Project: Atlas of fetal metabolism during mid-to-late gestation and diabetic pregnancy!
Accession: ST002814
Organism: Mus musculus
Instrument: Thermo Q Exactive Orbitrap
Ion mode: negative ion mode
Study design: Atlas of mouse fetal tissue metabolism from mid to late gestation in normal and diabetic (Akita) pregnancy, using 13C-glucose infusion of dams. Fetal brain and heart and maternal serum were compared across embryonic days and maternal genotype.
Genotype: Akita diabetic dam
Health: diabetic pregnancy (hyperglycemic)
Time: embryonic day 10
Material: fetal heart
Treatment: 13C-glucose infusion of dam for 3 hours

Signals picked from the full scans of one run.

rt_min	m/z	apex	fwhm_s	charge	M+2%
6.79	205.037	3.1e5	20	-	-
6.79	288.993	2.7e5	13	-	-
6.79	290.991	2.5e5	13	-	-
6.79	149.045	2.1e5	20	-	-
6.79	267.018	1.3e5	13	-	-
6.79	269.016	1.2e5	20	-	-
6.79	137.033	1.2e5	36	-	-
6.79	292.005	8.6e4	19	-	-
6.79	110.975	6.5e4	20	-	-
6.79	378.097	5.3e4	19	-	-
6.79	181.025	3.9e4	23	-	-
6.79	205.539	3.5e4	13	-	-
6.79	231.087	3.2e4	49	-	-
6.79	74.961	3.1e4	32	-	-
6.84	406.129	2.1e5	23	1	-
6.84	130.956	1.9e5	29	-	-
6.84	96.978	1.6e5	16	-	-
6.84	287.912	1.3e5	16	-	-
6.84	222.055	1.3e5	19	-	-
6.84	96.965	1.2e5	16	-	-
6.84	320.077	1.2e5	23	-	-
6.84	96.943	1.2e5	19	-	-
6.84	222.065	1.2e5	19	-	-
6.84	238.961	1.2e5	16	-	-
6.84	363.023	1.2e5	19	1	-
6.84	650.139	1.1e5	22	-	-
6.84	140.872	1.0e5	16	-	-
6.84	236.963	1.0e5	16	-	-
6.84	238.007	9.6e4	13	-	-
6.84	196.074	7.0e4	29	-	-
6.84	132.953	6.6e4	25	-	-
6.84	290.007	6.3e4	16	-	-
6.84	289.909	5.5e4	13	-	-
6.84	255.082	4.7e4	13	-	-
6.84	212.056	4.1e4	22	-	-
6.84	160.024	4.1e4	29	-	-
6.84	315.985	3.2e4	30	-	-
6.84	247.082	3.2e4	29	-	-
6.89	288.909	3.4e5	19	-	-
6.89	138.874	3.2e5	16	-	-
6.89	329.923	3.1e5	16	-	-
6.89	146.866	2.9e5	16	-	-
6.89	136.877	2.8e5	19	-	-
6.89	144.869	2.7e5	16	-	-
6.89	311.912	2.3e5	16	-	-
6.89	347.103	2.3e5	16	-	-
6.89	132.885	2.3e5	13	-	-
6.89	96.921	2.3e5	16	-	-
6.89	196.064	2.2e5	25	-	-
6.89	320.093	2.2e5	19	-	-
6.89	152.883	2.1e5	22	-	-
6.89	306.013	2.0e5	22	-	-
6.89	284.049	2.0e5	16	-	-
6.89	232.925	1.9e5	19	-	-
6.89	150.886	1.8e5	22	-	-
6.89	211.931	1.8e5	22	-	-
6.89	276.932	1.5e5	16	-	-
6.89	291.066	1.4e5	16	-	-
6.89	282.120	1.3e5	23	-	-
6.89	313.041	1.3e5	16	-	-
6.89	363.972	1.1e5	19	-	-
6.89	148.863	1.0e5	13	-	-
6.89	132.066	1.0e5	13	-	-
6.89	406.903	9.8e4	16	-	-
6.89	178.071	9.6e4	23	-	-
6.89	572.080	9.1e4	19	-	-
6.89	114.030	8.8e4	16	-	-
6.89	378.083	8.7e4	19	-	-
6.89	210.842	7.6e4	19	-	-
6.89	361.975	7.5e4	25	-	-
6.89	249.062	7.0e4	19	-	-
6.89	204.825	7.0e4	13	-	-
6.89	390.886	6.7e4	13	-	-
6.89	315.905	6.3e4	13	-	-
6.89	349.017	5.6e4	13	-	-
6.89	364.889	5.6e4	16	-	-
6.89	165.837	5.4e4	13	-	-
6.89	257.925	5.3e4	20	-	-
6.89	208.845	4.9e4	13	-	-
6.89	161.056	4.5e4	16	-	-
6.89	98.940	4.1e4	22	-	-
6.89	168.857	3.7e4	16	-	-
6.89	398.102	3.7e4	25	-	-
6.89	275.936	3.6e4	13	-	-
6.95	252.942	3.6e5	16	-	-
6.95	154.027	3.5e5	9	-	-
6.95	286.124	3.3e5	19	-	-
6.95	198.954	2.9e5	16	-	-
6.95	304.016	2.6e5	22	-	-
6.95	72.942	2.3e5	13	-	-
6.95	218.941	2.2e5	25	-	-
6.95	258.921	2.1e5	16	-	-
6.95	195.010	1.9e5	16	-	-
6.95	321.049	1.7e5	16	-	-
6.95	189.088	1.6e5	16	-	-
6.95	250.051	1.6e5	19	-	-
6.95	70.945	1.6e5	13	-	-
6.95	346.891	1.4e5	16	-	-
6.95	220.937	1.4e5	25	-	-
6.95	254.939	1.4e5	16	-	-
6.95	214.049	1.3e5	13	-	-
6.95	283.114	1.3e5	13	-	-
6.95	108.901	1.3e5	19	-	-
6.95	110.898	1.2e5	25	-	-
6.95	160.061	1.1e5	19	-	-
6.95	205.075	1.1e5	13	-	-
6.95	74.024	1.1e5	13	-	-
6.95	211.973	1.1e5	13	-	-
6.95	72.008	1.0e5	13	-	-
6.95	176.056	1.0e5	13	-	-
6.95	346.072	1.0e5	22	-	-
6.95	174.946	1.0e5	19	-	-
6.95	336.899	1.0e5	19	-	-
6.95	263.075	1.0e5	13	-	-
6.95	212.928	1.0e5	19	-	-
6.95	251.945	9.1e4	13	-	-
6.95	330.061	8.6e4	13	-	-
6.95	197.957	8.3e4	10	-	-
6.95	358.126	8.2e4	16	-	-
6.95	249.048	7.9e4	19	-	-
6.95	229.083	7.7e4	45	-	-
6.95	188.092	7.7e4	25	-	-
6.95	207.068	7.7e4	13	-	-
6.95	154.880	7.5e4	22	-	-
6.95	98.992	7.0e4	19	-	-
6.95	268.801	6.3e4	13	-	-
6.95	346.056	5.6e4	13	-	-
6.95	98.954	5.2e4	22	-	-
6.95	191.067	5.1e4	19	-	-
6.95	252.067	4.6e4	16	-	-
6.95	171.077	4.1e4	19	-	-
6.95	229.072	3.5e4	32	-	-
6.95	219.087	3.1e4	48	-	-
7.00	326.065	3.4e5	16	-	-
7.00	139.984	3.1e5	22	-	-
7.00	250.093	2.8e5	16	1	-
7.00	242.034	2.2e5	22	-	-
7.00	286.070	2.1e5	16	-	-
7.00	176.009	2.1e5	13	-	-
7.00	290.089	1.9e5	16	-	-
7.00	325.027	1.7e5	13	-	-
7.00	318.010	1.6e5	13	-	-
7.00	361.007	1.5e5	16	-	-
7.00	96.972	1.5e5	22	-	-
7.00	96.958	1.4e5	25	-	-
7.00	184.061	1.4e5	35	-	-
7.00	328.062	1.3e5	13	-	-
7.00	273.102	1.2e5	25	-	-
7.00	311.109	1.2e5	13	-	-
7.00	344.075	1.2e5	13	-	-
7.00	289.050	1.1e5	13	-	-
7.00	282.034	1.1e5	16	-	-
7.00	139.014	1.0e5	29	-	-
7.00	239.077	9.7e4	25	-	-
7.00	96.955	9.7e4	9	-	-
7.00	251.054	9.5e4	16	-	-
7.00	215.010	8.8e4	66	-	-
7.00	256.114	8.8e4	13	-	-
7.00	253.104	7.9e4	13	-	-
7.00	178.006	7.7e4	13	-	-
7.00	289.080	7.5e4	16	-	-
7.00	292.090	7.5e4	13	-	-
7.00	96.962	7.1e4	22	-	-
7.00	227.951	7.0e4	13	-	-
7.00	343.051	6.6e4	13	-	-
7.00	229.948	6.5e4	13	-	-
7.00	242.103	6.1e4	25	-	-
7.00	100.970	6.0e4	22	-	-
7.00	285.037	5.8e4	13	-	-
7.00	651.142	5.0e4	16	-	-
7.00	211.083	4.3e4	29	-	-
7.00	417.180	4.3e4	22	-	-
7.00	199.061	3.9e4	48	-	-
7.05	216.031	2.2e5	32	-	-
7.05	181.028	2.1e5	28	-	-
7.05	96.995	1.7e5	22	-	-
7.05	177.040	1.3e5	32	-	-
7.05	170.833	1.1e5	35	-	-
7.05	216.051	9.1e4	22	-	-
7.05	157.025	7.9e4	16	-	-
7.05	96.982	7.3e4	29	-	-
7.05	102.019	7.1e4	32	-	-
7.05	172.040	6.6e4	19	-	-
7.05	360.088	6.4e4	13	-	-
7.05	217.072	6.4e4	44	-	-
7.05	209.030	6.1e4	35	-	-
7.05	344.093	5.3e4	25	-	-
7.05	195.030	4.9e4	25	-	-
7.05	216.087	4.7e4	38	-	-
7.05	306.100	4.3e4	16	-	-
7.10	189.076	2.9e5	22	-	-
7.10	262.987	1.9e5	16	-	-
7.10	350.031	1.8e5	19	-	-
7.10	263.990	1.7e5	16	-	-
7.10	261.992	1.3e5	16	-	-
7.10	214.950	1.3e5	22	-	-
7.10	161.008	1.1e5	35	-	-
7.10	352.028	1.1e5	19	-	-
7.10	298.115	9.8e4	22	-	-
7.10	215.075	8.9e4	22	-	-
7.10	217.019	7.0e4	25	-	-
7.10	142.050	6.1e4	63	-	-
7.10	409.987	5.5e4	13	-	-
7.10	172.829	4.9e4	42	-	-
7.10	224.056	4.7e4	29	-	-
7.10	134.864	4.3e4	29	-	-
7.10	221.010	4.2e4	42	-	-
7.16	403.054	2.1e5	19	-	-
7.16	201.071	2.1e5	19	-	-
7.16	195.810	1.6e5	29	-	-
7.16	215.065	1.3e5	26	-	-
7.16	195.042	1.2e5	19	-	-
7.16	179.034	1.2e5	22	-	-
7.16	376.067	1.2e5	25	-	-
7.16	199.805	1.1e5	38	-	-
7.16	198.061	1.0e5	22	-	-
7.16	375.115	1.0e5	16	1	-
7.16	347.075	9.9e4	26	-	-
7.16	195.078	9.0e4	19	-	-
7.16	233.030	8.8e4	22	-	-
7.16	215.047	7.7e4	13	-	-
7.16	549.175	6.9e4	19	-	-
7.16	168.836	6.3e4	45	-	-
7.16	215.077	6.1e4	22	-	-
7.16	399.095	5.9e4	13	-	-
7.16	195.015	5.9e4	32	-	-
7.16	395.013	5.4e4	13	-	-
7.16	162.838	5.3e4	32	-	-
7.16	132.867	5.1e4	45	-	-
7.16	160.841	5.1e4	32	-	-
7.16	96.956	4.8e4	32	-	-
7.16	225.054	4.5e4	16	-	-
7.16	329.124	4.5e4	54	-	-
7.16	158.082	3.0e4	29	-	-
7.16	187.097	2.7e4	19	-	-
7.21	197.807	2.2e5	25	-	-
7.21	103.998	2.0e5	169	-	-
7.21	389.121	1.7e5	19	-	-
7.21	215.069	1.4e5	22	-	-
7.21	485.283	1.3e5	22	-	-
7.21	166.038	1.2e5	13	-	-
7.21	382.104	1.2e5	19	-	-
7.21	377.002	1.0e5	19	-	-
7.21	293.010	1.0e5	22	-	-
7.21	205.071	9.2e4	26	-	-
7.21	362.103	9.0e4	35	-	-
7.21	195.081	7.4e4	23	-	-
7.21	386.110	6.5e4	23	-	-
7.21	217.064	4.8e4	22	-	-
7.21	427.126	4.2e4	19	-	-
7.21	182.974	3.2e4	16	-	-
7.21	232.025	2.9e4	19	-	-
7.26	256.096	2.9e5	22	-	-
7.26	182.020	2.4e5	26	-	-
7.26	138.030	1.6e5	29	-	-
7.26	231.099	1.6e5	29	-	-
7.26	190.534	1.6e5	26	2	-
7.26	327.087	5.6e4	19	-	-
7.26	353.090	5.4e4	16	-	-
7.26	226.048	5.0e4	19	-	-
7.26	216.996	4.8e4	13	-	-
7.26	99.008	4.5e4	54	-	-
7.26	198.015	2.3e4	16	-	-
7.32	143.034	2.2e5	38	-	-
7.32	335.095	2.0e5	44	1	-
7.32	310.126	1.3e5	16	1	-
7.32	506.125	1.3e5	13	-	-
7.32	277.059	1.3e5	16	-	-
7.32	387.165	1.2e5	13	-	-
7.32	273.000	1.0e5	41	-	-
7.32	307.115	9.7e4	23	-	-
7.32	102.027	9.5e4	29	-	-
7.32	282.066	8.6e4	19	-	-
7.32	237.061	8.4e4	29	-	-
7.32	91.030	8.2e4	41	-	-
7.32	206.009	6.1e4	51	-	-
7.32	313.136	5.8e4	16	-	-
7.32	208.025	5.7e4	26	-	-
7.32	299.102	4.3e4	19	-	-
7.32	111.008	4.1e4	19	-	-
7.32	308.118	4.0e4	13	-	-
7.32	139.006	3.5e4	19	-	-
7.32	486.022	2.6e4	32	-	-
7.37	92.033	3.5e5	38	-	-
7.37	71.013	3.0e5	38	-	-
7.37	505.107	2.6e5	16	-	-
7.37	369.111	2.5e5	19	-	-
7.37	370.115	2.1e5	22	1	-
7.37	187.061	1.9e5	29	-	-
7.37	118.040	1.7e5	29	-	-
7.37	366.109	1.6e5	26	-	-
7.37	364.092	1.3e5	25	-	-
7.37	440.038	1.3e5	22	-	-
7.37	318.077	1.1e5	19	-	-
7.37	114.027	1.1e5	29	-	-
7.37	330.077	1.1e5	48	-	-
7.37	404.114	1.0e5	26	-	-
7.37	74.023	1.0e5	29	-	-
7.37	286.978	9.6e4	41	-	-
7.37	182.066	9.5e4	29	-	-
7.37	123.048	9.4e4	32	-	-
7.37	220.003	9.1e4	22	-	-
7.37	372.130	7.9e4	26	-	-
7.37	248.072	7.8e4	19	-	-
7.37	436.113	7.3e4	25	-	-
7.37	115.030	7.1e4	29	-	-
7.37	432.130	6.4e4	22	-	-
7.37	408.045	5.9e4	32	-	-
7.37	382.049	5.6e4	16	-	-
7.37	376.136	5.1e4	19	-	-
7.37	186.113	4.9e4	187	-	-
7.37	215.056	4.7e4	38	-	-
7.37	234.052	4.6e4	16	-	-
7.37	163.051	4.5e4	19	-	-
7.42	185.076	2.8e5	29	-	-
7.42	124.024	2.2e5	35	-	-
7.42	630.121	2.0e5	16	-	-
7.42	180.059	1.8e5	29	-	-
7.42	242.052	1.8e5	22	-	-
7.42	755.136	1.6e5	16	-	-
7.42	131.034	1.5e5	38	-	-
7.42	880.151	1.4e5	10	-	-
7.42	181.062	1.2e5	29	-	-
7.42	379.146	7.6e4	16	-	-
7.42	167.065	7.1e4	29	-	-
7.42	407.080	6.4e4	19	-	-
7.42	149.054	5.8e4	25	-	-
7.42	95.975	4.6e4	16	-	-
7.42	144.038	4.3e4	29	-	-
7.42	72.016	3.9e4	19	-	-
7.42	158.126	3.9e4	29	-	-
7.42	222.027	3.3e4	29	-	-
7.42	103.030	3.2e4	22	-	-
7.42	88.048	2.6e4	16	-	-
7.42	417.189	2.6e4	19	-	-
7.48	309.088	1.3e5	22	-	-
7.48	90.027	1.3e5	41	-	-
7.48	105.037	1.1e5	32	-	-
7.48	232.083	7.9e4	22	-	-
7.48	209.009	5.7e4	16	-	-
7.48	312.087	5.3e4	19	-	-
7.48	185.045	4.1e4	51	-	-
7.48	492.121	4.0e4	16	-	-
7.48	95.013	3.9e4	28	-	-
7.48	81.952	3.9e4	16	-	-
7.48	171.019	2.7e4	41	-	-
7.53	288.076	3.3e5	22	1	18
7.53	163.999	2.2e5	34	-	-
7.53	999.111	1.6e5	19	-	-
7.53	190.014	1.3e5	25	-	-
7.53	294.096	1.1e5	22	-	-
7.53	811.589	1.1e5	16	-	-
7.53	250.021	1.0e5	25	-	-
7.53	170.045	1.0e5	28	-	-
7.53	326.129	9.7e4	19	-	-
7.53	125.986	6.1e4	22	-	-
7.53	167.996	5.9e4	25	-	-
7.53	106.980	5.7e4	22	-	-
7.53	277.025	5.5e4	16	-	-
7.53	207.989	4.6e4	31	-	-
7.53	937.602	4.3e4	13	-	-
7.53	291.086	4.1e4	16	-	-
7.53	523.030	3.5e4	25	-	-
7.53	334.072	3.3e4	13	-	-
7.53	812.090	2.9e4	13	-	-
7.53	243.027	2.9e4	19	-	-
7.53	185.154	2.5e4	25	-	-
7.53	198.007	2.4e4	19	-	-
7.58	124.012	3.6e5	22	-	-
7.58	123.997	2.6e5	19	-	-
7.58	325.125	2.2e5	25	-	-
7.58	374.037	1.7e5	28	-	-
7.58	182.955	1.1e5	44	-	-
7.58	145.079	9.9e4	16	-	-
7.58	249.066	7.4e4	16	-	-
7.58	331.146	6.3e4	22	-	-
7.58	197.975	5.4e4	22	-	-
7.58	773.059	4.6e4	22	-	-
7.58	202.072	3.0e4	41	-	-
7.58	94.989	2.9e4	95	-	-
7.63	540.054	2.9e5	22	1	-
7.63	127.050	2.8e5	22	-	-
7.63	270.066	2.7e5	25	1	19
7.63	349.066	1.2e5	19	1	-
7.63	124.028	1.1e5	28	-	-
7.63	191.056	9.6e4	50	-	-
7.63	276.086	8.6e4	28	-	-
7.63	188.103	6.6e4	22	-	-
7.63	327.132	6.6e4	19	-	-
7.63	365.136	6.4e4	35	-	-
7.63	896.077	6.1e4	25	-	-
7.63	257.103	5.9e4	22	-	-
7.63	182.930	5.3e4	59	-	-
7.63	309.110	4.8e4	19	-	-
7.63	351.073	4.4e4	25	-	-
7.63	125.035	4.3e4	19	-	-
7.63	328.135	4.0e4	16	-	-
7.63	273.076	3.6e4	16	-	-
7.63	316.034	3.4e4	19	-	-
7.63	73.567	3.1e4	22	-	-
